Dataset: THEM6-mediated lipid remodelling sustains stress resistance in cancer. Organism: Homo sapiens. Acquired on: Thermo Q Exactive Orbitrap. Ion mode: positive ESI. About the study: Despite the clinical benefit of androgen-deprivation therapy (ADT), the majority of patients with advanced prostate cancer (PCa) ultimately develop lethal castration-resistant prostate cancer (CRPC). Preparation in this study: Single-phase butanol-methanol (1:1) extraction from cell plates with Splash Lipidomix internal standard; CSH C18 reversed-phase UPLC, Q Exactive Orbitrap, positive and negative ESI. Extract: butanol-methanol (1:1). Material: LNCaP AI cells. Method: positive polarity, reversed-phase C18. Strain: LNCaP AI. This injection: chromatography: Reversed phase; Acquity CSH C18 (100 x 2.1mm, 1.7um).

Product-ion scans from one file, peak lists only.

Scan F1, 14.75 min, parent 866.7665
strong (>30%): 866.7673
weak (<5%): 137.0454 304.9951 478.8864 566.5226 578.5250 592.5400

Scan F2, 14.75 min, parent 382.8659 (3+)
strong (>30%): 164.9302 266.8785 284.8891
medium (5-30%): 142.9484 244.8965 262.9072
weak (<5%): 346.8435 364.8551 382.8653

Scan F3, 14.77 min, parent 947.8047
strong (>30%): 947.8077
medium (5-30%): 106.0712 116.1347 259.9688 404.4671 488.9936 508.0415 543.4786

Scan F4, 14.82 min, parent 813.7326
strong (>30%): 813.7322
medium (5-30%): 234.7421 271.0393 294.7858 431.0462 454.4337

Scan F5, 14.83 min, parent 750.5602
strong (>30%): 88.1123
weak (<5%): 89.8466 543.3560

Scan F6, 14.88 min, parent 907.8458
strong (>30%): 605.5466 606.5472 607.5574 608.5604
medium (5-30%): 480.7702 538.5533 579.5222 604.5363 632.5680 634.5701

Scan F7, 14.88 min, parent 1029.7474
strong (>30%): 142.9481 909.7922
medium (5-30%): 88.1119 234.1338 339.2809 431.8895

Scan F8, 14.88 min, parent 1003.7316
strong (>30%): 88.1122 142.9481
medium (5-30%): 206.9629 288.2137 643.4217 883.7758

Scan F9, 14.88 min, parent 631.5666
strong (>30%): 631.5684
medium (5-30%): 81.0697 87.0301 112.9294 396.1858 480.1304

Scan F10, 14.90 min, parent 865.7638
strong (>30%): 865.7609
medium (5-30%): 66.0422 152.9389 162.1788 195.8201 220.1490 227.9983

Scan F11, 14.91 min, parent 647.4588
strong (>30%): 647.4588
weak (<5%): 59.0494 125.1390 220.2553 229.9124 263.1624 358.9500 441.2907 519.1874 519.5122

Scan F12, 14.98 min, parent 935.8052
strong (>30%): 935.8066
medium (5-30%): 88.1123 653.5479
weak (<5%): 246.7432

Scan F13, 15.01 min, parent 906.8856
strong (>30%): 88.1122
weak (<5%): 607.5638

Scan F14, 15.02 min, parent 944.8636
strong (>30%): 631.5602 645.5789
medium (5-30%): 79.8963 88.1121 122.1420 617.5514 822.7939

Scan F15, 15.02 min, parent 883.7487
strong (>30%): 517.9995 616.5891 770.9897 809.5074

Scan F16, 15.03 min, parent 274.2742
strong (>30%): 274.2741
weak (<5%): 91.3674

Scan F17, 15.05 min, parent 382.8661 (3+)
strong (>30%): 164.9300 266.8781 284.8888
medium (5-30%): 142.9481 244.8961 262.9065 364.8549
weak (<5%): 346.8452 382.8647

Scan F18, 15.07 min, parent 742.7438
strong (>30%): 510.7649 528.7780 546.7864
medium (5-30%): 175.1908 400.3313 426.8261 535.3669 645.0355

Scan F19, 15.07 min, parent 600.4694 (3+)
strong (>30%): 404.8480 415.2552
medium (5-30%): 133.0859 177.1119 284.8888 386.8375 600.4737
weak (<5%): 221.1390 541.6930 544.7399

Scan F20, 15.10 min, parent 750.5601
strong (>30%): 88.1122
weak (<5%): 544.6622 559.9939

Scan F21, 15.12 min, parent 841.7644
strong (>30%): 841.7620
medium (5-30%): 184.8415 418.3179 456.7758 511.5033 753.4718

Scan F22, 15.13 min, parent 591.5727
strong (>30%): 57.0340 57.0703 63.9491 71.0857 85.1012 95.0860 429.0782 541.0509

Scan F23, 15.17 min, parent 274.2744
strong (>30%): 274.2744
weak (<5%): 91.3745 108.7188 129.0575 219.1461 233.3965

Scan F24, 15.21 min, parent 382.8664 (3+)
strong (>30%): 164.9302 266.8786 284.8891
medium (5-30%): 142.9482 244.8966 262.9070 346.8451 364.8548
weak (<5%): 382.8664

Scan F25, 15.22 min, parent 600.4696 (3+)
strong (>30%): 404.8481 415.2539
medium (5-30%): 133.0861 177.1119 284.8896 386.8375
weak (<5%): 164.9298 502.8227 600.4671 1210.6161

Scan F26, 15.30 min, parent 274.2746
strong (>30%): 274.2742
weak (<5%): 95.8566

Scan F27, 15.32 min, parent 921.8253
strong (>30%): 921.8289
medium (5-30%): 72.0618 74.0963 80.9716 347.7378 359.3196 650.6166 879.7123

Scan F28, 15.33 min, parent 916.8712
strong (>30%): 71.0856 83.9893 85.1014 115.0487 303.1145 419.4127 520.3456 617.5861 662.1036

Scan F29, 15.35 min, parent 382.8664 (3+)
strong (>30%): 164.9302 266.8784 284.8890
medium (5-30%): 142.9483 244.8964 262.9071 364.8553
weak (<5%): 346.8442 382.8653

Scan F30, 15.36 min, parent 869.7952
strong (>30%): 869.7945
weak (<5%): 82.9213 110.0198 453.4490 741.9505

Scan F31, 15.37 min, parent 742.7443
strong (>30%): 510.7672 528.7775 546.7883
medium (5-30%): 194.1141 426.8309 506.7976

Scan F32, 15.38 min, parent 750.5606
strong (>30%): 88.1122
weak (<5%): 68.9480 116.9813 358.2226 395.8782 617.1815

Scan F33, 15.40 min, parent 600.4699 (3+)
strong (>30%): 386.8380 404.8480 415.2544
medium (5-30%): 133.0861 177.1123 284.8902 600.4708
weak (<5%): 502.8225 1446.8821 1710.9520

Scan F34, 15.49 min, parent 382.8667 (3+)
strong (>30%): 164.9301 266.8784 284.8890
medium (5-30%): 142.9483 244.8962 262.9070 364.8553
weak (<5%): 346.8431 382.8650

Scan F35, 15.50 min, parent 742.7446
strong (>30%): 510.7659 528.7797 546.7908
medium (5-30%): 180.0274 273.7015 383.7833 426.8327
weak (<5%): 78.0078 296.0922 626.7560

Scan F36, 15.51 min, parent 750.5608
strong (>30%): 88.1122
weak (<5%): 548.3824 654.0243

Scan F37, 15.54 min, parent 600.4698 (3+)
strong (>30%): 386.8377 404.8480 415.2538
medium (5-30%): 133.0858 177.1125 600.4736
weak (<5%): 284.8898 475.9008 543.6384 1706.3379

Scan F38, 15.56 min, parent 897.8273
strong (>30%): 897.8273
medium (5-30%): 77.0487 102.9141 108.0491 352.3342 375.9721 446.2586 598.8738 617.0623 812.1357

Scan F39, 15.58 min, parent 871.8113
strong (>30%): 871.8094
medium (5-30%): 249.8546 290.2129 486.5513 540.6200 721.3328

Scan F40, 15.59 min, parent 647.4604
strong (>30%): 647.4584
weak (<5%): 56.0200 151.0859 441.2898 543.5416 591.4075

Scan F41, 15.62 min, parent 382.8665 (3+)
strong (>30%): 164.9302 266.8784 284.8890
medium (5-30%): 142.9482 244.8963 262.9069 346.8443 364.8555
weak (<5%): 382.8649

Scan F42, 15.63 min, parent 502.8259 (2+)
strong (>30%): 284.8892 386.8373 404.8478
medium (5-30%): 88.1123 164.9301 266.8777 306.8713 368.8264
weak (<5%): 91.3735 382.8671

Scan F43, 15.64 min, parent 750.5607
strong (>30%): 88.1122
weak (<5%): 91.3756

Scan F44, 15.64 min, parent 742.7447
strong (>30%): 510.7679 528.7775 546.7903
medium (5-30%): 59.0495 306.1447 448.8110 651.1328

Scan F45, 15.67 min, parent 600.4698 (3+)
strong (>30%): 404.8480 415.2547
medium (5-30%): 133.0860 177.1122 284.8889 386.8380 600.4731
weak (<5%): 266.8792 368.8288 720.3692

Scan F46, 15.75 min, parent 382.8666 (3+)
strong (>30%): 164.9302 266.8784 284.8891
medium (5-30%): 142.9482 244.8965 262.9070 364.8551
weak (<5%): 346.8441 382.8654

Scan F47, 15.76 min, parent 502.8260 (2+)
strong (>30%): 284.8888 386.8374 404.8480
medium (5-30%): 88.1123 164.9300 266.8783 306.8707 368.8264
weak (<5%): 91.3673 382.8664

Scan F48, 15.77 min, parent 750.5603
strong (>30%): 88.1122
weak (<5%): 132.0578 175.9279

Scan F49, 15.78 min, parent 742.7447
strong (>30%): 510.7675 528.7788 546.7903
medium (5-30%): 59.0495 150.1986 408.8204 426.8288 448.8068 449.8322 651.3079

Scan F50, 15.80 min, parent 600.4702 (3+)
strong (>30%): 404.8480 415.2530
medium (5-30%): 133.0861 177.1121 386.8368 600.4727
weak (<5%): 164.9301 284.8894 502.8216 542.7556

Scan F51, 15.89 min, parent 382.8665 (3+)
strong (>30%): 164.9302 266.8784 284.8890
medium (5-30%): 142.9482 244.8967 262.9072
weak (<5%): 346.8444 364.8561 382.8660

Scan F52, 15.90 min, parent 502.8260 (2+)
strong (>30%): 284.8889 386.8372 404.8477
medium (5-30%): 88.1122 164.9300 266.8779 306.8706 368.8272
weak (<5%): 288.8595 382.8667

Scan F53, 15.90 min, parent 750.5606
strong (>30%): 88.1122
weak (<5%): 333.1427 537.9120

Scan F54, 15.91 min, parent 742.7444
strong (>30%): 510.7679 528.7794 546.7889
medium (5-30%): 367.2286 448.8084
weak (<5%): 82.9007 102.0993

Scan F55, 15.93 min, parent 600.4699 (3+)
strong (>30%): 386.8374 404.8474 415.2550
medium (5-30%): 133.0861 177.1125 284.8895 600.4718
weak (<5%): 502.8288 632.3278 971.6998

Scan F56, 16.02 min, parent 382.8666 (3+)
strong (>30%): 164.9302 266.8784 284.8890
medium (5-30%): 142.9481 244.8962 262.9072
weak (<5%): 346.8440 364.8560 382.8661

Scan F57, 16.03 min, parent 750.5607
strong (>30%): 88.1122
weak (<5%): 513.7117 543.4379 580.8487 660.9214

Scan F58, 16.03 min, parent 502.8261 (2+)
strong (>30%): 284.8889 386.8373 404.8480
medium (5-30%): 88.1122 164.9301 266.8780 306.8708 368.8269
weak (<5%): 288.8591 382.8651

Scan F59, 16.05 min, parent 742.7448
strong (>30%): 510.7688 528.7775 546.7881
medium (5-30%): 59.0495 381.0598 408.8211 426.8274

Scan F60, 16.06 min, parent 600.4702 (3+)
strong (>30%): 386.8369 404.8478 415.2530
medium (5-30%): 133.0862 177.1120 284.8887 600.4699
weak (<5%): 854.9571 878.7959 1076.6346

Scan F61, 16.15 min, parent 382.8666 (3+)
strong (>30%): 164.9301 266.8783 284.8889
medium (5-30%): 142.9483 244.8965 262.9070 364.8541
weak (<5%): 346.8448 382.8658

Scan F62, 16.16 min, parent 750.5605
strong (>30%): 88.1122
weak (<5%): 59.0494 204.1731 494.9316 519.8318

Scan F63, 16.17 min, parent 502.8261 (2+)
strong (>30%): 284.8887 386.8374 404.8478
medium (5-30%): 88.1122 164.9299 266.8789 306.8706 368.8267
weak (<5%): 262.9073 382.8676

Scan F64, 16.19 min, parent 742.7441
strong (>30%): 510.7698 528.7781 546.7891
medium (5-30%): 59.0495 293.8220 296.0103 426.8303 446.6629 512.3898
weak (<5%): 75.0038

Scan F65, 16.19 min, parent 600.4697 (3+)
strong (>30%): 404.8480 415.2539
medium (5-30%): 133.0859 177.1120 386.8376 600.4757
weak (<5%): 284.8885 368.8278 382.8668 1578.8149

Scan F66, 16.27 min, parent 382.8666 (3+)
strong (>30%): 164.9301 266.8784 284.8889
medium (5-30%): 142.9480 244.8966 262.9069 364.8549
weak (<5%): 346.8459 382.8663

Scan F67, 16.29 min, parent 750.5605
strong (>30%): 88.1122
weak (<5%): 59.0495 91.9942 135.8600 135.8720 247.8867 389.9623 404.0234

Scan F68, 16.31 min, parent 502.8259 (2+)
strong (>30%): 284.8891 386.8371 404.8476
medium (5-30%): 88.1122 164.9302 266.8784 306.8708 368.8269
weak (<5%): 264.2680 288.8601

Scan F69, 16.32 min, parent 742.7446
strong (>30%): 510.7693 528.7778 546.7880
medium (5-30%): 100.9477 230.8704 266.2087 408.8212 426.8298 559.7182
weak (<5%): 54.0218

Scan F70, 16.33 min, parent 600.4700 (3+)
strong (>30%): 386.8371 404.8480 415.2543
medium (5-30%): 133.0861 177.1118 284.8886 600.4711
weak (<5%): 164.9302 502.8295 1493.5641

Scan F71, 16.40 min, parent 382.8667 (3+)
strong (>30%): 164.9302 266.8784 284.8890
medium (5-30%): 142.9481 244.8958 262.9069
weak (<5%): 346.8452 364.8563 382.8655

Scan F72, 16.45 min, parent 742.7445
strong (>30%): 510.7671 528.7785 546.7877
medium (5-30%): 59.0495 67.9454 80.0511 426.8285 482.1763 602.1342

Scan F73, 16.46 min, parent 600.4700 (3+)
strong (>30%): 404.8477 415.2544
medium (5-30%): 133.0860 177.1120 284.8893 386.8364 600.4736
weak (<5%): 386.7950 502.8251 1685.7523

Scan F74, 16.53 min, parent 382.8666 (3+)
strong (>30%): 164.9301 266.8784 284.8889
medium (5-30%): 142.9483 244.8960 262.9069 364.8537
weak (<5%): 346.8442 382.8656

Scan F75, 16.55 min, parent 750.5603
strong (>30%): 88.1122
weak (<5%): 638.5430

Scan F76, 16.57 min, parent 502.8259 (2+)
strong (>30%): 284.8891 386.8372 404.8480
medium (5-30%): 88.1122 164.9299 266.8779 306.8713 368.8264
weak (<5%): 91.3666 382.8664

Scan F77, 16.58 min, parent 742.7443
strong (>30%): 510.7701 528.7776 546.7878
medium (5-30%): 344.3157 375.1845 404.8453 408.8228 426.8279 608.7458 618.2288

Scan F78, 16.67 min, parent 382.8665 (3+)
strong (>30%): 164.9301 266.8783 284.8890
medium (5-30%): 142.9483 244.8966 262.9072
weak (<5%): 346.8449 364.8554 382.8664

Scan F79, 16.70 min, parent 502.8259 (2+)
strong (>30%): 284.8891 386.8372 404.8479
medium (5-30%): 88.1123 164.9298 266.8782 306.8719 368.8267
weak (<5%): 262.9066 288.8609

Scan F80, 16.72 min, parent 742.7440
strong (>30%): 510.7687 528.7793 546.7872
medium (5-30%): 408.8175 426.8270 448.8147 549.1459
weak (<5%): 116.9467 142.9483 387.0885

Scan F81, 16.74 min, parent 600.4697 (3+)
strong (>30%): 404.8480 415.2542
medium (5-30%): 133.0859 177.1121 386.8379 600.4720
weak (<5%): 164.9300 221.1385 284.8898 1466.9468

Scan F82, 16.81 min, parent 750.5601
strong (>30%): 88.1122
weak (<5%): 69.9739 75.2005 126.4765 257.6847 326.6204 358.5642 397.7850

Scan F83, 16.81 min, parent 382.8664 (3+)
strong (>30%): 164.9302 266.8784 284.8890
medium (5-30%): 142.9482 244.8964 262.9070 364.8565
weak (<5%): 346.8443 382.8656

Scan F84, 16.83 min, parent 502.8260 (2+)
strong (>30%): 284.8889 386.8372 404.8479
medium (5-30%): 88.1123 164.9299 266.8782 306.8706 368.8267
weak (<5%): 91.3752 264.2687

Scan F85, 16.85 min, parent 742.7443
strong (>30%): 510.7668 528.7784 546.7887
medium (5-30%): 59.0496 126.9661 426.8304 448.8157 655.2717

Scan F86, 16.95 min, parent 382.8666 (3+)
strong (>30%): 164.9302 266.8785 284.8890
medium (5-30%): 142.9481 244.8964 262.9071
weak (<5%): 346.8445 364.8571 382.8649

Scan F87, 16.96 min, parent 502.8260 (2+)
strong (>30%): 284.8891 386.8374 404.8482
medium (5-30%): 88.1121 164.9300 266.8782 306.8700 368.8271
weak (<5%): 288.8579 364.8535

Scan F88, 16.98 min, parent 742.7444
strong (>30%): 510.7661 528.7785 546.7903
medium (5-30%): 110.0892 403.2912 492.7543

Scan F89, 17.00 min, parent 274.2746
strong (>30%): 274.2742
weak (<5%): 64.9351

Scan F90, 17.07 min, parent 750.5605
strong (>30%): 88.1122
weak (<5%): 59.0495

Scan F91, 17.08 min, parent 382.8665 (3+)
strong (>30%): 164.9302 266.8786 284.8891
medium (5-30%): 142.9480 244.8967 262.9072
weak (<5%): 346.8458 364.8560 382.8665

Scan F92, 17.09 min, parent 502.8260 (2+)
strong (>30%): 284.8890 386.8375 404.8478
medium (5-30%): 88.1122 164.9300 266.8781 306.8720 368.8265 382.8656
weak (<5%): 91.3747

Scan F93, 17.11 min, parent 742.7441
strong (>30%): 510.7677 528.7784 546.7892
medium (5-30%): 170.9970 187.1148 191.8917 255.2370 408.8187 426.8304 448.8129

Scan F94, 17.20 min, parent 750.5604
strong (>30%): 88.1122
weak (<5%): 327.7409 358.1214

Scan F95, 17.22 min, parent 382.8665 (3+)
strong (>30%): 164.9302 266.8784 284.8890
medium (5-30%): 142.9483 244.8962 262.9067 364.8553
weak (<5%): 346.8438 382.8650

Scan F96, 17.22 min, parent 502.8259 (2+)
strong (>30%): 284.8888 386.8374 404.8479
medium (5-30%): 88.1122 164.9300 266.8781 306.8694 368.8268 382.8657
weak (<5%): 288.8603

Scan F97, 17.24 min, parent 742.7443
strong (>30%): 510.7671 528.7787 546.7887
medium (5-30%): 122.8657 325.7812 397.7303 422.7234 426.8286 449.5235 461.0108

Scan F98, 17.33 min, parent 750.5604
strong (>30%): 88.1122
weak (<5%): 245.7303 385.0890 585.6947 748.9648

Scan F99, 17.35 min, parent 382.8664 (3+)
strong (>30%): 164.9301 266.8784 284.8890
medium (5-30%): 142.9482 244.8965 262.9068 364.8554
weak (<5%): 346.8452 382.8648

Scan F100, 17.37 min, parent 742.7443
strong (>30%): 510.7668 528.7773 546.7877
medium (5-30%): 59.8923 71.9262 104.9370 338.7958 402.0156

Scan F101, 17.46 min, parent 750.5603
strong (>30%): 88.1123
weak (<5%): 200.8333 229.1366 245.7559 337.8807 638.4944

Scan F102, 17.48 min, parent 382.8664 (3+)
strong (>30%): 164.9302 266.8786 284.8892
medium (5-30%): 142.9483 244.8960 262.9070 364.8561
weak (<5%): 346.8453 382.8668

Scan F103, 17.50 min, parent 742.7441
strong (>30%): 510.7679 528.7779 546.7888
medium (5-30%): 113.1147 168.8567 300.9073 469.9092 492.7553
weak (<5%): 88.8929 162.9902

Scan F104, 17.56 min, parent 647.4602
strong (>30%): 647.4592
weak (<5%): 97.9822 146.0214 327.3880 441.2855 540.1638 542.6696

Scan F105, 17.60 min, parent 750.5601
strong (>30%): 88.1122
weak (<5%): 245.1699 348.1770 563.3088

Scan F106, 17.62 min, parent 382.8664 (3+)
strong (>30%): 164.9302 266.8784 284.8890
medium (5-30%): 142.9481 244.8966 262.9066 364.8546
weak (<5%): 346.8448 382.8659

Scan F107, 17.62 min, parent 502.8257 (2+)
strong (>30%): 284.8890 386.8372 404.8481
medium (5-30%): 88.1123 164.9300 266.8784 306.8700 368.8266
weak (<5%): 382.8653 404.9019

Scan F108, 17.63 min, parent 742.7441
strong (>30%): 510.7673 528.7790 546.7908
medium (5-30%): 59.0495 230.8348 408.8205 426.8320 553.6626

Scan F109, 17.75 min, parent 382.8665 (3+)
strong (>30%): 164.9302 266.8784 284.8890
medium (5-30%): 142.9482 244.8964 262.9071
weak (<5%): 346.8447 364.8566 382.8658

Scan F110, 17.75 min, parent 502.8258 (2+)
strong (>30%): 284.8891 386.8375 404.8479
medium (5-30%): 88.1123 164.9303 266.8783 306.8719 368.8267
weak (<5%): 284.8571 382.8636

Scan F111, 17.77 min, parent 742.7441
strong (>30%): 510.7668 528.7787 546.7907
medium (5-30%): 59.0495 135.0080 206.9965 426.8282

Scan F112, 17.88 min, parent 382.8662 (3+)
strong (>30%): 164.9302 266.8784 284.8891
medium (5-30%): 142.9482 244.8970 262.9070 364.8568
weak (<5%): 346.8451 382.8650

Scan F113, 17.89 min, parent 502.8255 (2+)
strong (>30%): 284.8891 386.8372 404.8481
medium (5-30%): 88.1122 164.9300 266.8787 306.8704 368.8267
weak (<5%): 262.9066

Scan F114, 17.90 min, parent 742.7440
strong (>30%): 510.7661 528.7779 546.7886
medium (5-30%): 126.8471 426.8293 448.8114 595.4390
weak (<5%): 69.8782

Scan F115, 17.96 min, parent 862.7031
strong (>30%): 544.2975 550.7601 568.7697 630.7279 648.7325 666.7424
medium (5-30%): 180.0716 238.1703 455.4417 711.7444

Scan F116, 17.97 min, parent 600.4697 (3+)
strong (>30%): 404.8480 415.2543
medium (5-30%): 133.0860 177.1121 386.8362
weak (<5%): 164.9299 284.8887 367.7260 600.4648 1710.5747

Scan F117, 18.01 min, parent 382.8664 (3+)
strong (>30%): 164.9302 266.8784 284.8890
medium (5-30%): 142.9481 244.8967 262.9067 364.8547
weak (<5%): 346.8448 382.8659

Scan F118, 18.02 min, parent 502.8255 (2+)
strong (>30%): 284.8889 386.8374 404.8482
medium (5-30%): 88.1122 164.9299 266.8783 306.8712 368.8268
weak (<5%): 382.8649
